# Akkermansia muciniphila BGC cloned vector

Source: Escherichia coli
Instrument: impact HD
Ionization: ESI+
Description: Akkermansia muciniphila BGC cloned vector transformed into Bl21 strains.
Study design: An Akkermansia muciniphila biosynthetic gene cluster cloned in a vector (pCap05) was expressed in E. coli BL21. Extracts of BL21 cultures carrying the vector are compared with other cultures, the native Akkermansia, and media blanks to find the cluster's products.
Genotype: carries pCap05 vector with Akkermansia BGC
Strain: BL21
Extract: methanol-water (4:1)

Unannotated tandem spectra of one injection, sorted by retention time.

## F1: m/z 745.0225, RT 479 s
742.758 Th, 1000
743.005 Th, 895
742.509 Th, 802
743.259 Th, 756
743.507 Th, 754
117.091 Th, 544
525.349 Th, 455
438.290 Th, 381
583.394 Th, 367
467.309 Th, 356

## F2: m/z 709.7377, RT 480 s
709.738 Th, 1000
496.329 Th, 31
554.372 Th, 31
438.290 Th, 29
525.351 Th, 25
117.090 Th, 24
467.309 Th, 24
409.265 Th, 23
612.914 Th, 19
612.413 Th, 18

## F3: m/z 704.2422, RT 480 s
409.267 Th, 1000
583.393 Th, 956
467.309 Th, 901
438.289 Th, 823
525.351 Th, 817
380.247 Th, 786
554.369 Th, 749
435.286 Th, 719
186.124 Th, 711
415.941 Th, 690

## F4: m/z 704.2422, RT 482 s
409.268 Th, 1000
438.288 Th, 837
435.286 Th, 781
467.311 Th, 774
554.372 Th, 625
525.352 Th, 597
380.248 Th, 569
117.091 Th, 543
496.327 Th, 532
583.393 Th, 518

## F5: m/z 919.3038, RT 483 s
919.306 Th, 1000
117.091 Th, 196
233.176 Th, 132
175.134 Th, 113
157.123 Th, 89
496.327 Th, 77
563.379 Th, 67
108.087 Th, 56
99.082 Th, 52
554.371 Th, 51

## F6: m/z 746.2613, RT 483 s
746.260 Th, 1000
743.256 Th, 38
743.005 Th, 33
117.090 Th, 29
742.758 Th, 26
175.133 Th, 24
583.397 Th, 23
496.329 Th, 23
743.506 Th, 19
438.291 Th, 19

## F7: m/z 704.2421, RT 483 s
435.289 Th, 1000
409.266 Th, 984
415.940 Th, 943
438.291 Th, 904
467.311 Th, 889
117.092 Th, 884
525.352 Th, 824
447.291 Th, 774
389.250 Th, 769
380.247 Th, 759

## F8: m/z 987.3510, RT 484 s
987.352 Th, 1000
157.123 Th, 53
938.650 Th, 52
938.308 Th, 46
569.375 Th, 43
939.327 Th, 42
117.092 Th, 37
99.081 Th, 36
175.134 Th, 33
233.174 Th, 33

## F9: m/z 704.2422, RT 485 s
438.288 Th, 1000
467.309 Th, 944
409.266 Th, 890
496.327 Th, 859
380.246 Th, 841
583.395 Th, 793
415.940 Th, 763
525.350 Th, 726
554.370 Th, 708
117.092 Th, 689

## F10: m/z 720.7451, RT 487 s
720.745 Th, 1000
117.091 Th, 52
380.248 Th, 45
583.396 Th, 43
525.352 Th, 42
438.286 Th, 42
496.332 Th, 41
717.491 Th, 41
409.267 Th, 40
467.809 Th, 39

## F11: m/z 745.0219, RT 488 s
742.759 Th, 1000
743.259 Th, 754
743.009 Th, 632
742.503 Th, 607
743.508 Th, 417
175.132 Th, 328
554.373 Th, 320
438.290 Th, 287
467.312 Th, 287
117.091 Th, 280

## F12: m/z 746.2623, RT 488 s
746.261 Th, 1000
743.008 Th, 34
743.508 Th, 32
742.762 Th, 28
743.254 Th, 27
117.091 Th, 24
438.288 Th, 22
554.370 Th, 19
175.134 Th, 19
467.308 Th, 18

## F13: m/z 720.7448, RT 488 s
720.744 Th, 1000
438.289 Th, 64
467.309 Th, 54
175.133 Th, 50
717.238 Th, 43
554.376 Th, 41
409.266 Th, 40
583.396 Th, 39
496.333 Th, 38
233.175 Th, 38

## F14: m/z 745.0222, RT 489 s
743.008 Th, 1000
742.760 Th, 864
742.508 Th, 503
743.261 Th, 417
743.509 Th, 338
525.352 Th, 274
554.874 Th, 244
467.310 Th, 232
554.367 Th, 228
117.091 Th, 222

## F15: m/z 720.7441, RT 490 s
720.743 Th, 1000
438.287 Th, 64
409.266 Th, 55
554.373 Th, 54
583.393 Th, 44
117.092 Th, 44
496.332 Th, 39
583.896 Th, 38
717.496 Th, 37
467.306 Th, 36

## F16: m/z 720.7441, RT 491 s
720.744 Th, 1000
438.290 Th, 44
583.393 Th, 42
496.330 Th, 42
467.308 Th, 38
525.349 Th, 36
117.091 Th, 35
717.488 Th, 35
409.267 Th, 33
554.374 Th, 32

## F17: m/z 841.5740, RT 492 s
841.576 Th, 1000
838.318 Th, 56
838.571 Th, 54
117.092 Th, 48
175.135 Th, 45
838.063 Th, 45
157.125 Th, 44
837.803 Th, 41
794.536 Th, 38
475.306 Th, 38

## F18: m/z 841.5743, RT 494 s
841.574 Th, 1000
838.067 Th, 86
837.825 Th, 85
838.318 Th, 63
838.572 Th, 59
804.796 Th, 59
99.079 Th, 55
233.174 Th, 47
838.817 Th, 40
794.045 Th, 38

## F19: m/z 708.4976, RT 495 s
706.481 Th, 1000
706.231 Th, 930
467.309 Th, 773
554.373 Th, 730
583.396 Th, 706
496.330 Th, 686
554.874 Th, 579
525.349 Th, 555
612.413 Th, 531
409.268 Th, 527

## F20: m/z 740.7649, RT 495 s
525.349 Th, 1000
117.092 Th, 879
739.252 Th, 750
175.132 Th, 678
186.124 Th, 664
425.942 Th, 661
483.989 Th, 638
438.291 Th, 635
424.271 Th, 608
739.006 Th, 589

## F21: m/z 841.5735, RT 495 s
841.574 Th, 1000
838.319 Th, 71
837.813 Th, 60
157.123 Th, 43
826.808 Th, 42
117.092 Th, 41
175.132 Th, 35
233.176 Th, 35
804.796 Th, 35
794.042 Th, 34

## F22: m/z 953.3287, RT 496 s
953.328 Th, 1000
117.091 Th, 75
554.371 Th, 73
496.330 Th, 66
438.290 Th, 61
583.394 Th, 60
175.133 Th, 57
612.417 Th, 57
525.351 Th, 55
186.126 Th, 54

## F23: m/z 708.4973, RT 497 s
706.228 Th, 1000
706.489 Th, 873
706.734 Th, 838
496.329 Th, 696
409.268 Th, 669
467.309 Th, 637
525.352 Th, 634
438.289 Th, 612
705.984 Th, 596
554.372 Th, 584

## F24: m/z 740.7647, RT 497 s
117.091 Th, 1000
739.252 Th, 980
554.372 Th, 951
583.391 Th, 825
503.668 Th, 750
387.246 Th, 748
435.286 Th, 732
380.248 Th, 723
453.293 Th, 685
175.132 Th, 661

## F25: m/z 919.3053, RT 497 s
919.305 Th, 1000
175.133 Th, 81
117.092 Th, 75
233.176 Th, 67
641.932 Th, 60
496.325 Th, 59
157.122 Th, 52
186.125 Th, 47
641.436 Th, 45
438.291 Th, 42

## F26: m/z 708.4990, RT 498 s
706.230 Th, 1000
706.485 Th, 905
438.290 Th, 787
496.332 Th, 668
467.310 Th, 638
583.394 Th, 637
525.352 Th, 591
706.736 Th, 578
705.987 Th, 542
435.286 Th, 506

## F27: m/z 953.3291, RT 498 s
953.330 Th, 1000
175.132 Th, 90
467.311 Th, 81
554.375 Th, 78
583.392 Th, 74
496.330 Th, 72
117.092 Th, 65
554.874 Th, 63
525.352 Th, 61
157.123 Th, 56

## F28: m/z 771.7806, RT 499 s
771.778 Th, 1000
768.526 Th, 381
768.272 Th, 381
768.777 Th, 370
769.031 Th, 178
757.266 Th, 143
175.132 Th, 98
769.274 Th, 91
525.348 Th, 89
757.765 Th, 88

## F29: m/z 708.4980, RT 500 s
706.235 Th, 1000
409.266 Th, 764
706.485 Th, 762
496.330 Th, 693
438.290 Th, 677
525.349 Th, 647
583.393 Th, 626
467.309 Th, 553
612.419 Th, 485
554.374 Th, 473

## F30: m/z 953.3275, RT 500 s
953.329 Th, 1000
554.371 Th, 107
467.309 Th, 95
583.395 Th, 91
117.092 Th, 79
496.333 Th, 64
186.126 Th, 62
496.833 Th, 55
409.262 Th, 54
438.289 Th, 48

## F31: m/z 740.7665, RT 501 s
739.255 Th, 1000
554.371 Th, 695
583.391 Th, 669
175.133 Th, 666
467.311 Th, 635
525.354 Th, 594
438.288 Th, 593
425.941 Th, 585
739.007 Th, 563
117.091 Th, 541

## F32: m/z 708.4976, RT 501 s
706.479 Th, 1000
706.235 Th, 817
467.309 Th, 715
380.245 Th, 579
583.393 Th, 567
438.290 Th, 559
612.414 Th, 556
409.268 Th, 549
706.732 Th, 546
525.348 Th, 499

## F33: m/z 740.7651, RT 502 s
438.287 Th, 1000
467.309 Th, 825
175.133 Th, 800
117.091 Th, 790
445.289 Th, 733
739.252 Th, 718
425.941 Th, 677
483.982 Th, 666
522.680 Th, 644
395.254 Th, 641

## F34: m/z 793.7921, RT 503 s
793.791 Th, 1000
790.537 Th, 52
790.286 Th, 28
790.787 Th, 27
467.309 Th, 22
438.290 Th, 21
117.091 Th, 19
791.035 Th, 18
554.371 Th, 18
791.291 Th, 17

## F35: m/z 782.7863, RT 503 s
782.785 Th, 1000
779.532 Th, 87
779.282 Th, 78
779.783 Th, 50
780.029 Th, 43
746.509 Th, 30
780.523 Th, 25
583.395 Th, 25
780.288 Th, 23
99.082 Th, 23

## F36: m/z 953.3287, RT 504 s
953.330 Th, 1000
117.091 Th, 82
496.332 Th, 81
409.266 Th, 77
525.353 Th, 73
186.121 Th, 73
380.246 Th, 67
583.393 Th, 65
467.310 Th, 63
438.287 Th, 62

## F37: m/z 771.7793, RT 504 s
771.778 Th, 1000
768.527 Th, 359
768.276 Th, 267
768.776 Th, 247
769.029 Th, 179
757.267 Th, 103
769.270 Th, 89
757.521 Th, 70
117.091 Th, 67
233.175 Th, 58

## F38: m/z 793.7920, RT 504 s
793.793 Th, 1000
790.286 Th, 43
790.540 Th, 36
790.790 Th, 25
612.419 Th, 20
790.029 Th, 19
525.351 Th, 19
757.520 Th, 18
779.275 Th, 18
438.292 Th, 18

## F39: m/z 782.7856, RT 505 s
782.786 Th, 1000
779.781 Th, 71
779.530 Th, 62
117.091 Th, 49
779.281 Th, 45
780.027 Th, 44
175.133 Th, 36
779.033 Th, 26
780.290 Th, 25
746.513 Th, 25

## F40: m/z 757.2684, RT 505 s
757.269 Th, 1000
754.261 Th, 44
754.008 Th, 39
467.310 Th, 37
754.510 Th, 36
438.290 Th, 33
409.266 Th, 31
612.414 Th, 28
554.377 Th, 26
117.092 Th, 26

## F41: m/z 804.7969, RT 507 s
804.798 Th, 1000
801.793 Th, 49
803.218 Th, 46
117.091 Th, 41
801.042 Th, 39
801.547 Th, 36
525.346 Th, 35
801.297 Th, 35
802.053 Th, 33
782.782 Th, 32

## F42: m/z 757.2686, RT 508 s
757.266 Th, 1000
754.262 Th, 34
496.329 Th, 34
438.286 Th, 33
117.091 Th, 30
753.764 Th, 26
409.268 Th, 25
554.371 Th, 25
554.874 Th, 24
754.511 Th, 24

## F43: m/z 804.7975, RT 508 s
804.798 Th, 1000
801.797 Th, 45
802.043 Th, 44
801.561 Th, 43
496.327 Th, 37
801.297 Th, 37
467.305 Th, 35
782.785 Th, 35
782.530 Th, 34
783.536 Th, 33

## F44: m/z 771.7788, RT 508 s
771.778 Th, 1000
768.526 Th, 356
768.773 Th, 274
768.272 Th, 229
769.022 Th, 166
117.091 Th, 95
757.267 Th, 75
757.512 Th, 67
175.133 Th, 67
768.027 Th, 64

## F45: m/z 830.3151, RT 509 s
830.314 Th, 1000
827.055 Th, 179
826.813 Th, 144
827.307 Th, 121
827.565 Th, 116
793.789 Th, 73
175.134 Th, 72
826.556 Th, 64
816.053 Th, 60
794.041 Th, 55

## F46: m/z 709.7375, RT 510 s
709.737 Th, 1000
554.372 Th, 21
438.288 Th, 21
467.308 Th, 19
409.267 Th, 19
612.415 Th, 18
706.234 Th, 16
525.353 Th, 16
583.393 Th, 16
409.770 Th, 14

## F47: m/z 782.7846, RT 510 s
782.784 Th, 1000
779.528 Th, 91
779.782 Th, 69
779.276 Th, 50
780.026 Th, 34
780.289 Th, 29
779.027 Th, 24
467.311 Th, 22
438.287 Th, 20
746.513 Th, 19

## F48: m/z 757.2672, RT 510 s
757.269 Th, 1000
754.017 Th, 41
753.769 Th, 41
117.092 Th, 38
754.278 Th, 30
186.123 Th, 30
754.513 Th, 26
467.309 Th, 25
525.355 Th, 23
233.176 Th, 23

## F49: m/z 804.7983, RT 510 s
804.798 Th, 1000
801.536 Th, 63
117.093 Th, 46
802.050 Th, 42
783.284 Th, 41
757.524 Th, 35
801.291 Th, 34
782.784 Th, 32
99.081 Th, 30
496.326 Th, 29

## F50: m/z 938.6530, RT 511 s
938.653 Th, 1000
525.351 Th, 22
583.395 Th, 19
612.413 Th, 19
554.374 Th, 19
496.331 Th, 17
641.435 Th, 17
467.310 Th, 16
438.289 Th, 14
554.873 Th, 13

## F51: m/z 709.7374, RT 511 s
709.738 Th, 1000
554.372 Th, 21
706.483 Th, 20
496.330 Th, 19
525.354 Th, 18
583.390 Th, 17
583.893 Th, 16
612.415 Th, 15
641.440 Th, 14
409.267 Th, 14

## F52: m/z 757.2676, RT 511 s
757.268 Th, 1000
753.761 Th, 51
754.271 Th, 44
754.014 Th, 43
554.372 Th, 32
612.412 Th, 31
117.091 Th, 29
233.174 Th, 29
186.125 Th, 27
525.354 Th, 27

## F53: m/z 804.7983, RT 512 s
804.799 Th, 1000
801.544 Th, 48
175.133 Th, 39
496.330 Th, 37
117.092 Th, 37
801.293 Th, 36
802.047 Th, 34
801.798 Th, 34
525.351 Th, 32
783.286 Th, 31

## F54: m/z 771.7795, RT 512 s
771.779 Th, 1000
768.523 Th, 193
768.276 Th, 185
768.773 Th, 185
769.029 Th, 146
757.522 Th, 107
769.274 Th, 64
768.027 Th, 55
757.769 Th, 54
757.011 Th, 48

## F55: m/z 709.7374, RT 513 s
709.738 Th, 1000
496.332 Th, 25
706.235 Th, 20
438.289 Th, 19
583.393 Th, 17
467.309 Th, 16
554.379 Th, 16
525.350 Th, 16
435.287 Th, 14
706.736 Th, 13

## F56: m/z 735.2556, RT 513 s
735.255 Th, 1000
732.000 Th, 86
732.252 Th, 66
731.754 Th, 55
732.503 Th, 38
583.393 Th, 38
496.331 Th, 28
720.741 Th, 28
117.091 Th, 26
732.749 Th, 26

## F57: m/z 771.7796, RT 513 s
771.778 Th, 1000
768.527 Th, 239
768.773 Th, 224
768.277 Th, 203
769.029 Th, 97
768.027 Th, 66
757.267 Th, 53
757.514 Th, 49
769.279 Th, 49
757.769 Th, 48

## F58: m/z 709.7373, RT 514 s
709.737 Th, 1000
467.310 Th, 24
554.372 Th, 19
409.267 Th, 19
706.480 Th, 18
583.391 Th, 17
438.290 Th, 15
612.416 Th, 15
380.247 Th, 15
525.353 Th, 14

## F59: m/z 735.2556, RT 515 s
735.255 Th, 1000
732.000 Th, 74
731.752 Th, 73
732.253 Th, 63
525.350 Th, 36
467.312 Th, 29
720.741 Th, 27
732.500 Th, 27
117.092 Th, 26
409.267 Th, 26

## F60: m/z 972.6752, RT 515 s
972.674 Th, 1000
117.091 Th, 79
953.326 Th, 63
918.983 Th, 54
175.134 Th, 49
525.352 Th, 49
489.323 Th, 46
969.000 Th, 40
953.661 Th, 39
968.673 Th, 35

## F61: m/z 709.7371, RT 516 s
709.737 Th, 1000
612.413 Th, 21
496.331 Th, 18
583.392 Th, 17
706.236 Th, 17
525.351 Th, 16
438.287 Th, 16
467.309 Th, 16
554.372 Th, 14
554.869 Th, 14

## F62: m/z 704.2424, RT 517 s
438.288 Th, 1000
380.248 Th, 983
409.270 Th, 922
435.288 Th, 821
612.413 Th, 812
554.374 Th, 786
415.939 Th, 772
467.307 Th, 721
473.982 Th, 684
493.327 Th, 684

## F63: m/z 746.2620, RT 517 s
746.262 Th, 1000
742.754 Th, 34
743.260 Th, 26
743.007 Th, 23
743.514 Th, 14
612.416 Th, 14
117.091 Th, 13
186.123 Th, 12
598.399 Th, 12
467.310 Th, 12

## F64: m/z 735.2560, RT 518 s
735.254 Th, 1000
732.251 Th, 72
732.003 Th, 67
731.755 Th, 60
732.500 Th, 54
720.746 Th, 38
175.132 Th, 33
496.333 Th, 27
186.124 Th, 26
721.000 Th, 26

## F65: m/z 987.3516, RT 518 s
987.353 Th, 1000
938.987 Th, 58
938.649 Th, 52
117.092 Th, 51
99.082 Th, 38
157.122 Th, 38
612.414 Th, 37
409.267 Th, 35
576.885 Th, 32
482.319 Th, 30

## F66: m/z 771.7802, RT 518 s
771.780 Th, 1000
768.522 Th, 235
768.276 Th, 228
768.777 Th, 169
769.028 Th, 97
757.272 Th, 69
757.522 Th, 64
757.013 Th, 60
769.277 Th, 54
768.027 Th, 49

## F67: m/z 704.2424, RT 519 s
409.270 Th, 1000
438.287 Th, 700
554.372 Th, 681
525.352 Th, 536
473.978 Th, 522
186.124 Th, 494
467.309 Th, 489
435.287 Th, 480
415.938 Th, 477
380.247 Th, 461

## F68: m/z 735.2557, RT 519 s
735.255 Th, 1000
732.001 Th, 72
732.249 Th, 52
731.757 Th, 51
732.498 Th, 50
175.133 Th, 33
496.334 Th, 30
525.347 Th, 29
467.311 Th, 28
117.091 Th, 26

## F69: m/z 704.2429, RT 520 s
435.289 Th, 1000
409.267 Th, 995
467.310 Th, 839
496.332 Th, 715
554.369 Th, 666
186.125 Th, 656
438.289 Th, 655
525.349 Th, 647
467.811 Th, 640
473.982 Th, 605

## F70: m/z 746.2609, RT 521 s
746.261 Th, 1000
743.007 Th, 33
742.759 Th, 24
743.257 Th, 22
743.506 Th, 15
709.736 Th, 14
496.331 Th, 13
467.308 Th, 13
525.350 Th, 13
641.429 Th, 12

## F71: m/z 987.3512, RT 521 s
987.352 Th, 1000
99.080 Th, 50
938.653 Th, 45
938.991 Th, 45
939.321 Th, 42
380.245 Th, 32
938.326 Th, 32
985.710 Th, 28
117.090 Th, 27
598.398 Th, 23

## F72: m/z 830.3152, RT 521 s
830.315 Th, 1000
827.059 Th, 169
827.314 Th, 89
826.816 Th, 80
827.557 Th, 67
826.562 Th, 48
793.541 Th, 41
793.785 Th, 41
175.134 Th, 41
782.788 Th, 39

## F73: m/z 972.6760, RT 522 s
972.677 Th, 1000
953.658 Th, 50
87.045 Th, 46
525.349 Th, 43
496.329 Th, 37
489.324 Th, 34
583.390 Th, 34
554.372 Th, 32
919.632 Th, 32
547.362 Th, 31

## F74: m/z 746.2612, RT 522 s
746.261 Th, 1000
743.008 Th, 31
742.758 Th, 31
743.504 Th, 19
525.353 Th, 16
598.400 Th, 13
709.485 Th, 12
743.259 Th, 12
496.333 Th, 12
743.763 Th, 11

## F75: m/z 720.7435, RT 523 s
720.745 Th, 1000
717.489 Th, 61
435.285 Th, 57
496.331 Th, 52
467.311 Th, 52
525.853 Th, 50
409.266 Th, 48
583.394 Th, 46
641.937 Th, 45
380.244 Th, 43

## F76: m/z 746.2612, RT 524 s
746.261 Th, 1000
743.005 Th, 29
742.760 Th, 22
743.506 Th, 20
743.256 Th, 17
554.370 Th, 17
525.349 Th, 15
709.738 Th, 14
709.990 Th, 13
395.256 Th, 12

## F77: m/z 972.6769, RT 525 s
972.677 Th, 1000
953.337 Th, 48
99.080 Th, 45
525.352 Th, 43
554.368 Th, 42
467.309 Th, 40
919.300 Th, 38
969.668 Th, 37
953.672 Th, 37
641.434 Th, 35

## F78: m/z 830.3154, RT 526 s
830.316 Th, 1000
827.317 Th, 124
827.061 Th, 121
826.569 Th, 92
826.808 Th, 72
827.564 Th, 65
793.539 Th, 57
816.049 Th, 55
794.042 Th, 46
783.538 Th, 45

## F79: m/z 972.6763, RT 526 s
972.678 Th, 1000
175.131 Th, 42
438.287 Th, 39
157.122 Th, 34
117.091 Th, 34
554.377 Th, 33
968.672 Th, 32
99.081 Th, 31
919.312 Th, 31
115.075 Th, 29

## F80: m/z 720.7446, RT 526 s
720.744 Th, 1000
554.374 Th, 72
663.453 Th, 63
496.332 Th, 59
117.091 Th, 57
438.287 Th, 57
717.491 Th, 56
525.352 Th, 56
409.268 Th, 55
612.417 Th, 49

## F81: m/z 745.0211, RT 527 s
743.007 Th, 1000
742.758 Th, 900
742.510 Th, 700
743.259 Th, 659
743.506 Th, 351
709.736 Th, 343
117.091 Th, 333
496.329 Th, 333
709.485 Th, 254
583.397 Th, 239

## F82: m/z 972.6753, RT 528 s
972.674 Th, 1000
525.350 Th, 43
583.391 Th, 39
117.091 Th, 38
518.346 Th, 37
233.176 Th, 34
496.330 Th, 31
467.807 Th, 31
953.656 Th, 31
969.670 Th, 30

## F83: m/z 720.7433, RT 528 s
720.743 Th, 1000
467.313 Th, 82
717.488 Th, 76
583.393 Th, 76
525.352 Th, 73
496.331 Th, 70
409.266 Th, 68
717.241 Th, 63
554.376 Th, 61
117.092 Th, 59

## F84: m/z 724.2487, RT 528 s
724.249 Th, 1000
720.994 Th, 614
685.435 Th, 610
721.246 Th, 442
720.747 Th, 406
686.437 Th, 225
709.990 Th, 219
709.736 Th, 204
721.495 Th, 197
709.487 Th, 184

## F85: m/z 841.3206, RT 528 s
841.321 Th, 1000
837.829 Th, 72
838.069 Th, 67
838.322 Th, 63
157.122 Th, 58
827.311 Th, 51
793.789 Th, 47
554.367 Th, 39
782.543 Th, 37
431.275 Th, 35

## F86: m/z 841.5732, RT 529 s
841.573 Th, 1000
838.313 Th, 71
794.040 Th, 52
838.057 Th, 45
438.289 Th, 44
826.794 Th, 42
117.091 Th, 41
837.829 Th, 36
496.342 Th, 35
746.770 Th, 35

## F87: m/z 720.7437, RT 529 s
720.744 Th, 1000
467.310 Th, 94
380.246 Th, 83
717.495 Th, 71
438.288 Th, 69
612.412 Th, 63
175.133 Th, 62
409.268 Th, 60
717.239 Th, 58
583.394 Th, 54

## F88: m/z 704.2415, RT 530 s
409.267 Th, 1000
380.246 Th, 708
438.288 Th, 652
554.373 Th, 618
612.414 Th, 616
467.309 Th, 605
496.329 Th, 603
525.353 Th, 570
415.937 Th, 465
435.288 Th, 418

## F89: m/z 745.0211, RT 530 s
742.759 Th, 1000
743.009 Th, 828
742.504 Th, 440
743.256 Th, 431
743.512 Th, 335
525.351 Th, 244
709.739 Th, 236
467.308 Th, 208
496.330 Th, 197
709.989 Th, 189

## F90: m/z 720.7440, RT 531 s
720.744 Th, 1000
525.350 Th, 92
409.269 Th, 86
717.492 Th, 83
717.743 Th, 72
467.310 Th, 71
554.369 Th, 70
438.287 Th, 68
117.091 Th, 68
612.418 Th, 63

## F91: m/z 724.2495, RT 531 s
724.249 Th, 1000
720.745 Th, 438
720.998 Th, 419
721.246 Th, 372
709.738 Th, 258
709.988 Th, 226
721.497 Th, 176
685.433 Th, 160
709.488 Th, 145
710.241 Th, 129

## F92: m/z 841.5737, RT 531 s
841.573 Th, 1000
838.571 Th, 55
794.293 Th, 52
838.068 Th, 48
438.284 Th, 43
794.062 Th, 37
804.807 Th, 35
837.819 Th, 32
839.059 Th, 31
827.074 Th, 29

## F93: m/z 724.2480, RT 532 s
724.247 Th, 1000
720.744 Th, 356
720.995 Th, 332
721.245 Th, 316
721.497 Th, 204
709.739 Th, 193
709.992 Th, 157
709.483 Th, 135
685.436 Th, 126
710.237 Th, 122

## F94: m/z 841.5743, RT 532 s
841.572 Th, 1000
838.067 Th, 79
838.565 Th, 67
837.822 Th, 57
409.267 Th, 56
838.319 Th, 51
793.792 Th, 44
157.122 Th, 43
782.781 Th, 43
496.829 Th, 36

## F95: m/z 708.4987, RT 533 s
706.484 Th, 1000
706.234 Th, 904
706.734 Th, 601
705.981 Th, 585
438.287 Th, 462
467.310 Th, 404
612.416 Th, 396
525.352 Th, 395
641.433 Th, 381
554.373 Th, 373

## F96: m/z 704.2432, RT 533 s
409.268 Th, 1000
438.285 Th, 959
583.390 Th, 914
467.306 Th, 822
525.352 Th, 815
496.330 Th, 793
415.941 Th, 713
612.920 Th, 702
351.226 Th, 679
554.373 Th, 674

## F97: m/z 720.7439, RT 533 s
720.745 Th, 1000
409.266 Th, 106
438.287 Th, 97
717.489 Th, 91
554.373 Th, 69
496.332 Th, 68
717.741 Th, 62
525.858 Th, 61
612.423 Th, 60
717.239 Th, 59

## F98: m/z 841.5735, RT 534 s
841.575 Th, 1000
175.132 Th, 42
805.048 Th, 41
117.090 Th, 40
838.083 Th, 39
794.042 Th, 38
783.032 Th, 35
469.296 Th, 32
783.284 Th, 32
538.015 Th, 31

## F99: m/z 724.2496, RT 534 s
724.248 Th, 1000
720.993 Th, 408
720.742 Th, 390
721.245 Th, 313
709.735 Th, 252
721.495 Th, 210
709.987 Th, 162
709.485 Th, 159
685.437 Th, 121
710.244 Th, 118

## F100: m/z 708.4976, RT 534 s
706.231 Th, 1000
706.482 Th, 719
706.737 Th, 511
705.981 Th, 462
525.351 Th, 428
496.330 Th, 424
467.309 Th, 384
554.371 Th, 374
583.396 Th, 334
438.793 Th, 333
